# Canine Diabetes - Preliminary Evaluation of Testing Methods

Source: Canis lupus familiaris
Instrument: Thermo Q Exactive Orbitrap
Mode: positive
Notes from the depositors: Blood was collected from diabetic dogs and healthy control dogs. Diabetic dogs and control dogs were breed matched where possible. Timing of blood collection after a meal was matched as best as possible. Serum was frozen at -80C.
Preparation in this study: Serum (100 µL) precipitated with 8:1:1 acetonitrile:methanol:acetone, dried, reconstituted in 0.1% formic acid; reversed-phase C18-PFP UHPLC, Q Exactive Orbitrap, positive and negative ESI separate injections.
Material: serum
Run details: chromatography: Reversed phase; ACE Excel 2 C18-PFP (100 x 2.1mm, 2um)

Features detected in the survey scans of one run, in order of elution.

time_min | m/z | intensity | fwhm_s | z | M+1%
1.53 | 83.0603 | 1.3e6 | 5 | - | -
1.53 | 124.0504 | 8.5e5 | 3 | 1 | 4
1.53 | 358.0549 | 3.3e5 | 3 | - | -
1.53 | 162.0071 | 3.1e5 | 46 | - | -
1.53 | 293.0761 | 2.9e5 | 2 | - | -
1.53 | 111.0391 | 2.4e5 | 5 | - | -
1.54 | 100.0327 | 3.5e5 | 19 | - | -
1.54 | 149.0813 | 2.8e5 | 4 | - | -
1.54 | 124.0630 | 5.6e5 | 4 | - | -
1.54 | 517.1881 | 4.6e5 | 3 | 1 | 23
1.55 | 138.0549 | 1.9e5 | 4 | - | -
1.55 | 169.0604 | 5.6e5 | 4 | 1 | 9
1.55 | 217.1290 | 3.9e5 | 3 | 1 | 9
1.55 | 259.1282 | 2.0e5 | 4 | - | -
1.56 | 117.0545 | 1.2e6 | 6 | 1 | 5
1.56 | 116.5282 | 3.9e5 | 3 | - | -
1.56 | 157.0467 | 2.9e5 | 4 | - | -
1.57 | 86.0964 | 3.8e5 | 3 | - | -
1.57 | 114.0661 | 3.7e5 | 1 | - | -
1.58 | 167.0924 | 2.3e5 | 3 | - | -
1.59 | 114.0662 | 3.7e5 | 9 | - | -
1.60 | 111.0916 | 4.8e5 | 3 | 1 | 6
1.61 | 131.0337 | 4.6e5 | 4 | - | -
1.62 | 269.1237 | 3.4e5 | 4 | 1 | 14
1.64 | 97.0284 | 5.2e5 | 5 | 1 | 5
1.64 | 115.0390 | 4.0e5 | 143 | - | -
1.64 | 158.1285 | 5.0e5 | 3 | 1 | 7
1.64 | 129.0547 | 3.5e5 | 42 | - | -
1.65 | 118.0498 | 2.6e5 | 4 | - | -
1.66 | 155.0812 | 3.7e5 | 3 | - | -
1.68 | 103.0501 | 2.7e5 | 62 | - | -
1.69 | 172.0398 | 1.0e6 | 4 | 1 | 6
1.69 | 195.1157 | 4.6e5 | 4 | 1 | 8
1.70 | 162.0757 | 1.3e6 | 3 | 1 | 6
1.70 | 130.0337 | 2.7e5 | 3 | - | -
1.70 | 120.0654 | 2.6e5 | 4 | - | -
1.71 | 184.0576 | 2.0e5 | 4 | - | -
1.73 | 188.1277 | 5.7e5 | 4 | 1 | 9
1.73 | 189.1229 | 1.8e5 | 3 | - | -
1.74 | 153.5464 | 2.1e5 | 3 | - | -
1.75 | 148.0965 | 1.2e6 | 3 | 1 | 6
1.75 | 226.1279 | 3.2e5 | 3 | 1 | 10
1.75 | 208.0633 | 6.4e5 | 3 | 1 | 8
1.75 | 231.0833 | 5.4e5 | 3 | 1 | 10
1.75 | 114.0661 | 3.8e5 | 23 | - | -
1.75 | 258.1077 | 3.7e5 | 3 | 1 | 9
1.76 | 111.5311 | 4.9e5 | 4 | - | -
1.76 | 146.0415 | 3.7e5 | 4 | - | -
1.76 | 230.0450 | 2.4e5 | 2 | - | -
1.76 | 259.0917 | 1.0e6 | 3 | 1 | 11
1.76 | 143.5390 | 6.9e5 | 3 | - | -
1.76 | 84.0443 | 6.4e5 | 4 | - | -
1.76 | 109.0284 | 5.6e5 | 4 | - | -
1.76 | 178.5414 | 4.2e5 | 2 | 2 | 15
1.76 | 120.5363 | 4.1e5 | 4 | - | -
1.76 | 232.0122 | 3.9e5 | 3 | - | -
1.76 | 270.9996 | 3.8e5 | 3 | 1 | 11
1.76 | 214.0017 | 3.6e5 | 4 | - | -
1.76 | 169.5362 | 1.7e5 | 3 | - | -
1.76 | 189.0866 | 1.7e5 | 4 | - | -
1.77 | 123.0258 | 5.5e5 | 4 | - | -
1.77 | 100.0231 | 4.9e5 | 4 | - | -
1.77 | 190.0818 | 3.5e5 | 4 | - | -
1.77 | 125.5285 | 3.1e5 | 4 | - | -
1.77 | 114.0206 | 2.6e5 | 4 | - | -
1.78 | 226.0792 | 5.8e5 | 3 | 1 | 6
1.78 | 229.9740 | 5.6e5 | 4 | 1 | 8
1.78 | 185.0302 | 2.1e5 | 3 | - | -
1.78 | 145.1332 | 2.0e5 | 4 | - | -
1.78 | 135.0356 | 2.4e5 | 4 | - | -
1.79 | 160.0964 | 2.1e5 | 4 | - | -
1.81 | 200.0913 | 1.1e6 | 4 | 1 | 10
1.83 | 116.0705 | 1.1e6 | 5 | 1 | 6
1.84 | 115.0284 | 3.8e5 | 4 | - | -
1.84 | 150.0541 | 3.0e5 | 3 | - | -
1.84 | 138.0522 | 2.2e5 | 3 | - | -
1.84 | 154.0472 | 1.4e6 | 4 | 1 | 5
1.84 | 177.1230 | 3.5e5 | 4 | - | -
1.86 | 210.0604 | 6.5e5 | 3 | - | -
1.86 | 145.5126 | 4.9e5 | 4 | - | -
1.86 | 215.0157 | 3.4e5 | 4 | 1 | 18
1.86 | 147.0286 | 3.1e5 | 3 | - | -
1.87 | 129.0181 | 5.0e5 | 4 | - | -
1.87 | 175.0234 | 2.2e5 | 4 | - | -
1.88 | 147.0761 | 2.1e5 | 4 | - | -
1.88 | 121.0719 | 2.2e5 | 9 | - | -
1.89 | 188.1277 | 5.2e5 | 4 | 1 | 10
1.91 | 195.9583 | 2.4e5 | 17 | - | -
1.91 | 175.1074 | 4.6e5 | 3 | 1 | 9
1.94 | 116.1069 | 4.8e5 | 4 | 1 | 7
1.94 | 172.9425 | 2.3e5 | 16 | - | -
1.95 | 128.0705 | 1.0e6 | 4 | - | -
1.95 | 109.0760 | 2.9e5 | 3 | - | -
1.95 | 175.0018 | 2.6e5 | 7 | - | -
1.95 | 138.0427 | 6.8e5 | 3 | - | -
1.95 | 183.0510 | 2.2e5 | 3 | - | -
1.95 | 220.9976 | 2.1e5 | 3 | - | -
1.96 | 273.0836 | 6.9e5 | 2 | 1 | 11
1.96 | 126.5237 | 2.2e5 | 3 | - | -
1.97 | 152.0704 | 7.2e5 | 4 | - | -
1.98 | 103.0389 | 9.7e5 | 5 | 1 | 5
1.98 | 121.0283 | 4.9e5 | 4 | - | -
1.98 | 197.9844 | 4.6e5 | 3 | - | -
1.98 | 186.9910 | 2.3e5 | 4 | - | -
1.98 | 109.5204 | 9.5e5 | 4 | - | -
1.98 | 125.0207 | 4.3e5 | 4 | - | -
1.98 | 100.5151 | 3.5e5 | 4 | - | -
1.98 | 115.0066 | 1.9e5 | 4 | - | -
1.98 | 112.0231 | 2.4e5 | 4 | - | -
2.02 | 131.0814 | 5.6e5 | 4 | 1 | 6
2.02 | 156.0690 | 1.9e5 | 3 | - | -
2.02 | 139.0425 | 1.8e5 | 3 | - | -
2.02 | 161.0240 | 4.8e5 | 3 | - | -
2.03 | 121.0318 | 2.1e5 | 3 | - | -
2.07 | 226.0816 | 2.2e5 | 3 | - | -
2.07 | 97.9913 | 2.1e5 | 6 | - | -
2.08 | 124.0280 | 5.4e5 | 3 | - | -
2.08 | 149.0182 | 4.5e5 | 3 | - | -
2.08 | 188.0914 | 2.3e5 | 4 | - | -
2.08 | 184.9922 | 2.2e5 | 3 | - | -
2.08 | 184.0277 | 2.2e5 | 3 | - | -
2.08 | 263.0206 | 2.2e5 | 3 | - | -
2.08 | 167.0290 | 1.9e5 | 4 | - | -
2.08 | 135.5360 | 1.7e5 | 3 | - | -
2.08 | 515.2090 | 1.3e6 | 2 | 1 | 23
2.08 | 127.0362 | 1.2e6 | 3 | - | -
2.08 | 110.5282 | 7.3e5 | 3 | - | -
2.08 | 176.0514 | 5.4e5 | 2 | 2 | 15
2.08 | 144.5411 | 5.3e5 | 3 | - | -
2.08 | 101.5229 | 3.4e5 | 3 | - | -
2.08 | 247.0483 | 3.4e5 | 3 | - | -
2.08 | 293.0536 | 2.8e5 | 3 | - | -
2.08 | 130.0861 | 2.2e5 | 11 | - | -
2.08 | 193.0284 | 2.1e5 | 4 | - | -
2.08 | 122.0362 | 1.4e6 | 4 | - | -
2.08 | 207.0171 | 6.4e5 | 3 | 1 | 5
2.08 | 124.0505 | 4.6e5 | 3 | - | -
2.08 | 280.0897 | 3.9e5 | 4 | 1 | 13
2.08 | 133.5349 | 2.2e5 | 2 | - | -
2.11 | 166.0529 | 2.7e5 | 3 | - | -
2.11 | 188.0348 | 1.8e5 | 3 | - | -
2.11 | 485.1984 | 5.3e5 | 2 | 1 | 21
2.12 | 134.0267 | 1.8e5 | 3 | - | -
2.13 | 182.0299 | 2.8e5 | 3 | - | -
2.15 | 142.0859 | 1.2e6 | 3 | 1 | 9
2.15 | 138.0522 | 5.0e5 | 3 | - | -
2.15 | 477.1693 | 4.5e5 | 2 | 1 | 26
2.15 | 98.0599 | 2.3e5 | 5 | - | -
2.15 | 70.0125 | 9.1e5 | 53 | - | -
2.15 | 127.0388 | 4.0e5 | 11 | - | -
2.15 | 203.1383 | 2.4e5 | 4 | - | -
2.16 | 250.0791 | 1.4e6 | 3 | 1 | 10
2.16 | 117.0739 | 2.9e5 | 4 | - | -
2.17 | 216.0537 | 5.4e5 | 4 | - | -
2.17 | 143.1180 | 4.3e5 | 5 | - | -
2.17 | 232.0262 | 2.2e5 | 4 | - | -
2.17 | 75.0312 | 1.8e5 | 3 | - | -
2.18 | 263.1593 | 2.2e5 | 3 | - | -
2.18 | 263.1957 | 3.1e5 | 2 | - | -
2.18 | 90.0549 | 6.3e5 | 5 | - | -
2.18 | 169.0334 | 2.8e5 | 3 | - | -
2.19 | 154.0469 | 9.7e5 | 4 | - | -
2.19 | 176.0657 | 2.7e5 | 4 | - | -
2.19 | 152.0315 | 3.1e5 | 4 | - | -
2.19 | 83.0603 | 1.0e6 | 11 | - | -
2.20 | 242.0813 | 6.4e5 | 4 | - | -
2.22 | 146.0809 | 3.9e5 | 5 | - | -
2.23 | 221.0915 | 4.7e5 | 3 | - | -
2.25 | 117.5178 | 7.3e5 | 3 | - | -
2.25 | 108.5125 | 6.5e5 | 3 | - | -
2.25 | 129.0258 | 3.9e5 | 3 | - | -
2.25 | 174.9911 | 2.9e5 | 3 | - | -
2.25 | 120.0203 | 6.7e5 | 3 | - | -
2.25 | 119.0338 | 2.9e5 | 4 | - | -
2.25 | 202.9857 | 2.1e5 | 3 | - | -
2.25 | 105.0367 | 1.8e5 | 3 | - | -
2.26 | 84.0808 | 2.5e5 | 5 | - | -
2.26 | 141.0154 | 1.7e5 | 3 | - | -
2.27 | 140.0228 | 4.6e5 | 3 | - | -
2.28 | 113.0708 | 5.2e5 | 4 | 1 | 10
2.28 | 266.0740 | 3.3e5 | 3 | - | -
2.29 | 153.0631 | 6.0e5 | 3 | 1 | 5
2.29 | 193.0284 | 1.8e5 | 4 | - | -
2.29 | 161.0117 | 1.8e5 | 4 | - | -
2.29 | 87.0441 | 1.3e6 | 4 | 1 | 5
2.29 | 144.5411 | 1.1e6 | 3 | - | -
2.29 | 105.0546 | 1.0e6 | 3 | 1 | 5
2.29 | 204.9789 | 9.4e5 | 4 | 1 | 6
2.29 | 207.0171 | 7.1e5 | 4 | 1 | 6
2.29 | 176.0514 | 6.0e5 | 2 | 2 | 13
2.29 | 149.0182 | 3.3e5 | 3 | - | -
2.29 | 124.0279 | 3.2e5 | 3 | - | -
2.29 | 122.5379 | 3.0e5 | 4 | - | -
2.29 | 133.5349 | 2.3e5 | 2 | - | -
2.29 | 184.0277 | 2.2e5 | 4 | - | -
2.29 | 167.0290 | 2.2e5 | 4 | - | -
2.29 | 247.0483 | 2.1e5 | 2 | - | -
2.29 | 293.0537 | 1.7e5 | 3 | - | -
2.29 | 97.9913 | 1.7e5 | 11 | - | -
2.29 | 142.0385 | 1.7e5 | 2 | - | -
2.30 | 101.5229 | 8.8e5 | 4 | - | -
2.30 | 230.0330 | 1.7e5 | 4 | - | -
2.33 | 169.0580 | 6.1e5 | 4 | 1 | 6
2.37 | 83.0216 | 2.6e5 | 12 | - | -
2.37 | 157.9735 | 2.2e5 | 70 | - | -
2.40 | 160.1076 | 2.0e5 | 3 | - | -
2.41 | 203.1385 | 8.6e5 | 3 | 1 | 10
2.41 | 150.0910 | 2.9e5 | 2 | 1 | 12
2.41 | 168.1014 | 1.8e5 | 3 | - | -
2.41 | 166.9860 | 1.7e5 | 9 | - | -
2.42 | 155.0812 | 2.7e5 | 3 | - | -
2.44 | 96.1590 | 7.0e5 | 2 | - | -
2.44 | 203.0518 | 2.7e5 | 8 | - | -
2.44 | 175.0218 | 2.4e5 | 2 | - | -
2.44 | 164.1468 | 1.9e5 | 1 | - | -
2.44 | 191.0547 | 1.8e5 | 4 | - | -
2.45 | 140.1516 | 1.9e5 | 1 | - | -
2.45 | 110.0086 | 2.0e5 | 226 | - | -
2.45 | 79.5195 | 2.0e5 | 1 | - | -
2.46 | 91.1130 | 1.1e6 | 5 | - | -
2.46 | 137.1182 | 5.7e5 | 4 | - | -
2.46 | 75.0311 | 5.2e5 | 4 | - | -
2.46 | 432.2373 | 3.6e5 | 3 | - | -
2.46 | 347.1476 | 3.2e5 | 4 | - | -
2.46 | 160.1032 | 2.9e5 | 4 | - | -
2.46 | 234.0642 | 2.9e5 | 5 | - | -
2.46 | 73.0281 | 2.7e5 | 5 | - | -
2.46 | 213.0362 | 2.3e5 | 2 | - | -
2.46 | 232.0262 | 3.2e5 | 5 | - | -
2.47 | 216.0536 | 9.5e5 | 5 | - | -
2.47 | 176.0657 | 4.3e5 | 5 | - | -
2.47 | 70.0126 | 1.2e6 | 21 | - | -
2.47 | 83.0603 | 8.9e5 | 10 | - | -
2.47 | 87.0933 | 1.8e5 | 3 | - | -
2.47 | 263.1955 | 6.5e5 | 3 | - | -
2.47 | 135.9452 | 3.0e5 | 268 | - | -
2.48 | 176.0909 | 2.8e5 | 2 | - | -
2.48 | 245.1852 | 2.0e5 | 5 | - | -
2.49 | 188.0539 | 1.3e6 | 4 | 1 | 9
2.49 | 129.0548 | 2.0e5 | 3 | - | -
2.50 | 139.0752 | 1.9e5 | 195 | - | -
2.50 | 127.0388 | 4.5e5 | 214 | - | -
2.51 | 131.9452 | 2.4e5 | 2 | - | -
2.51 | 167.0752 | 1.9e5 | 4 | - | -
2.53 | 132.0597 | 9.4e5 | 2 | - | -
2.53 | 139.9631 | 3.7e5 | 277 | - | -
2.54 | 129.0545 | 2.3e5 | 151 | - | -
2.55 | 132.1445 | 1.7e5 | 3 | - | -
2.56 | 157.1220 | 1.8e5 | 169 | - | -
2.59 | 130.0862 | 2.8e5 | 5 | - | -
2.59 | 157.0968 | 3.0e5 | 4 | 1 | 9
2.62 | 273.1074 | 3.8e5 | 5 | 1 | 13
2.64 | 294.1539 | 2.9e5 | 5 | - | -
2.68 | 203.0075 | 3.8e5 | 4 | - | -
2.68 | 226.0833 | 4.1e5 | 4 | 1 | 9
2.75 | 113.0344 | 6.4e5 | 4 | 1 | 5
2.76 | 245.0761 | 2.4e5 | 4 | 1 | 12
2.83 | 280.0896 | 2.2e5 | 4 | 1 | 13
2.83 | 121.0395 | 5.8e5 | 4 | 1 | 6
2.83 | 158.1537 | 2.2e5 | 5 | - | -
2.86 | 164.0537 | 2.3e5 | 4 | - | -
2.86 | 202.1069 | 2.0e5 | 5 | - | -
2.86 | 116.1069 | 7.6e5 | 6 | 1 | 7
2.90 | 186.9805 | 2.3e5 | 213 | - | -
2.91 | 114.0549 | 5.9e5 | 6 | 1 | 7
2.93 | 294.1539 | 5.3e5 | 5 | 1 | 14
2.93 | 188.1277 | 4.6e5 | 6 | - | -
2.95 | 129.0656 | 2.1e5 | 5 | - | -
2.99 | 194.0841 | 3.0e5 | 5 | - | -
3.00 | 151.0389 | 9.9e5 | 4 | 1 | 9
3.06 | 174.1234 | 1.8e5 | 5 | - | -
3.10 | 156.0652 | 2.2e5 | 6 | - | -
3.13 | 273.1074 | 2.1e5 | 5 | 1 | 14
3.14 | 171.1488 | 2.8e5 | 16 | 1 | 10
3.16 | 214.1180 | 2.3e5 | 5 | 1 | 10
3.16 | 153.0519 | 5.3e5 | 7 | 1 | 7
3.16 | 131.0701 | 2.7e5 | 17 | - | -
3.16 | 113.0596 | 7.3e5 | 31 | 1 | 5
3.22 | 136.9530 | 1.1e6 | 192 | 1 | 2
3.29 | 194.0840 | 3.8e5 | 4 | - | -
3.33 | 142.0954 | 3.5e5 | 4 | - | -
3.34 | 83.0603 | 9.4e5 | 7 | - | -
3.34 | 266.0327 | 7.5e5 | 5 | 1 | 12
3.34 | 119.0490 | 7.4e5 | 4 | 1 | 7
3.34 | 171.0747 | 6.4e5 | 4 | - | -
3.34 | 363.1539 | 4.8e5 | 3 | - | -
3.34 | 220.0365 | 4.5e5 | 3 | - | -
3.34 | 107.0486 | 3.7e5 | 5 | 1 | 5
3.34 | 210.0829 | 3.7e5 | 3 | - | -
3.34 | 226.0450 | 1.9e5 | 4 | - | -
3.34 | 82.0263 | 1.7e5 | 147 | - | -
3.35 | 385.1356 | 1.7e5 | 3 | 1 | 30
3.35 | 184.0858 | 1.1e6 | 5 | - | -
3.35 | 147.0438 | 6.6e5 | 4 | 1 | 10
3.35 | 282.0048 | 1.8e5 | 5 | - | -
3.36 | 168.0628 | 2.2e5 | 4 | - | -
3.37 | 118.9425 | 1.2e6 | 263 | - | -
3.37 | 134.9866 | 2.7e5 | 189 | - | -
3.39 | 106.9919 | 2.2e5 | 191 | - | -
3.39 | 160.1077 | 6.1e5 | 4 | - | -
3.41 | 146.0809 | 2.9e5 | 8 | - | -
3.47 | 192.1590 | 2.5e5 | 8 | 1 | 11
3.48 | 156.0414 | 2.0e5 | 12 | - | -
3.52 | 148.0965 | 2.0e5 | 6 | - | -
3.53 | 105.0032 | 2.9e5 | 71 | - | -
3.54 | 181.0525 | 2.8e5 | 7 | - | -
3.54 | 175.0396 | 2.1e5 | 5 | - | -
3.57 | 282.1189 | 7.2e5 | 5 | 1 | 12
3.63 | 169.0467 | 2.0e5 | 5 | - | -
3.63 | 147.0648 | 1.9e5 | 5 | - | -
3.66 | 161.9689 | 1.8e5 | 197 | - | -
3.69 | 165.0773 | 2.0e5 | 4 | - | -
3.69 | 100.0392 | 2.1e5 | 146 | - | -
3.78 | 221.0915 | 5.1e5 | 5 | 1 | 12
3.89 | 152.9971 | 2.5e5 | 187 | - | -
4.01 | 148.0965 | 4.1e5 | 6 | 1 | 6
4.03 | 141.0518 | 3.4e5 | 5 | 1 | 5
4.07 | 125.0024 | 2.7e5 | 189 | - | -
4.10 | 126.0661 | 2.0e5 | 5 | - | -
4.17 | 172.0964 | 2.4e5 | 6 | 1 | 9
4.20 | 151.0962 | 3.9e5 | 6 | 1 | 8
4.21 | 173.0781 | 1.1e6 | 6 | 1 | 7
4.24 | 155.0812 | 3.2e5 | 6 | 1 | 9
4.31 | 203.1386 | 2.7e5 | 6 | - | -
4.40 | 89.0345 | 2.3e5 | 209 | - | -
4.41 | 144.9609 | 1.8e5 | 185 | - | -
4.42 | 157.9736 | 2.2e5 | 202 | - | -
4.42 | 226.1044 | 2.6e5 | 8 | 1 | 15
4.45 | 164.9478 | 2.3e5 | 187 | - | -
4.65 | 151.0611 | 6.3e5 | 7 | 1 | 6
4.66 | 173.0430 | 6.9e5 | 7 | 1 | 7
4.70 | 144.9918 | 1.8e5 | 215 | - | -
4.72 | 97.0076 | 1.7e5 | 187 | - | -
4.73 | 138.0912 | 3.8e5 | 7 | 1 | 9
4.86 | 116.9661 | 6.4e5 | 213 | - | -
4.86 | 153.0655 | 2.7e5 | 7 | - | -
4.86 | 99.0032 | 3.7e5 | 191 | - | -
4.87 | 84.0444 | 1.9e5 | 224 | - | -
4.89 | 105.0032 | 3.0e5 | 119 | - | -
4.94 | 145.1332 | 1.9e5 | 16 | 1 | 10
5.10 | 126.9980 | 4.5e5 | 215 | - | -
5.14 | 166.9860 | 3.1e5 | 178 | - | -
5.19 | 162.1120 | 5.9e5 | 7 | 1 | 7
5.19 | 83.0216 | 4.4e5 | 139 | - | -
5.21 | 130.9651 | 9.6e5 | 189 | - | -
5.28 | 203.1385 | 1.7e5 | 8 | - | -
5.36 | 120.9807 | 1.4e6 | 187 | - | -
5.58 | 222.0789 | 8.5e5 | 8 | 1 | 8
5.59 | 152.0704 | 4.2e5 | 7 | 1 | 9
5.59 | 130.0497 | 3.0e5 | 10 | - | -
5.62 | 128.0191 | 4.8e5 | 275 | - | -
5.63 | 268.1033 | 5.4e5 | 6 | 1 | 11
5.72 | 117.5360 | 2.8e5 | 5 | - | -
5.73 | 129.0440 | 3.5e5 | 6 | - | -
5.73 | 120.0386 | 3.1e5 | 5 | - | -
5.74 | 139.9820 | 8.4e5 | 316 | - | -
5.78 | 148.0182 | 1.8e5 | 222 | - | -
5.80 | 122.0191 | 5.5e5 | 224 | - | -
5.81 | 160.0351 | 3.2e5 | 5 | - | -
5.82 | 150.0139 | 6.1e5 | 84 | - | -
5.82 | 130.0497 | 3.6e5 | 6 | - | -
5.82 | 244.0607 | 2.4e5 | 5 | 1 | 12
5.83 | 151.0298 | 2.4e5 | 5 | - | -
5.84 | 247.1282 | 6.2e5 | 4 | 1 | 11
5.85 | 171.1124 | 2.0e5 | 3 | - | -
5.86 | 90.0551 | 3.3e5 | 19 | - | -
5.86 | 183.9883 | 1.7e5 | 41 | - | -
5.87 | 130.0078 | 3.0e5 | 81 | - | -
5.88 | 431.3866 | 8.4e5 | 5 | 1 | 30
5.88 | 157.1697 | 7.5e5 | 4 | 1 | 9
5.88 | 120.0235 | 4.0e5 | 238 | - | -
5.88 | 128.6408 | 2.2e5 | 3 | - | -
5.88 | 140.1431 | 3.3e5 | 4 | 1 | 8
5.94 | 129.0440 | 2.9e5 | 5 | - | -
5.95 | 189.1229 | 3.3e5 | 4 | 1 | 11
5.97 | 257.1124 | 2.6e5 | 3 | 1 | 12
5.97 | 180.9893 | 2.0e5 | 55 | - | -
5.98 | 149.0708 | 1.7e5 | 3 | - | -
5.99 | 146.1504 | 3.5e5 | 1 | 3 | 32
6.04 | 90.0551 | 4.0e5 | 41 | - | -
6.05 | 99.0139 | 1.8e5 | 11 | - | -
6.07 | 248.1485 | 1.9e5 | 2 | - | -
6.07 | 332.2483 | 2.5e5 | 3 | 2 | 43
6.07 | 140.0815 | 1.9e5 | 2 | - | -
6.08 | 101.5275 | 2.1e5 | 35 | - | -
6.08 | 100.0327 | 5.8e5 | 67 | - | -
6.08 | 133.0494 | 2.6e5 | 2 | - | -
6.08 | 154.0207 | 1.7e5 | 3 | - | -
6.08 | 559.1498 | 8.2e5 | 2 | 1 | 27
6.08 | 174.5340 | 8.0e5 | 2 | 2 | 14
6.08 | 138.0427 | 5.6e5 | 2 | - | -
6.08 | 163.0260 | 4.9e5 | 2 | 2 | 10
6.08 | 537.1679 | 4.9e5 | 2 | 1 | 30
6.08 | 256.0969 | 3.5e5 | 2 | 1 | 11
6.08 | 157.0833 | 3.5e5 | 4 | 1 | 8
6.08 | 524.1777 | 2.1e5 | 2 | 1 | 29
6.08 | 195.0473 | 1.8e5 | 3 | - | -
6.09 | 328.1241 | 8.4e5 | 2 | 1 | 13
6.09 | 353.0393 | 2.5e5 | 3 | 1 | 14
6.09 | 314.1449 | 2.4e5 | 3 | - | -
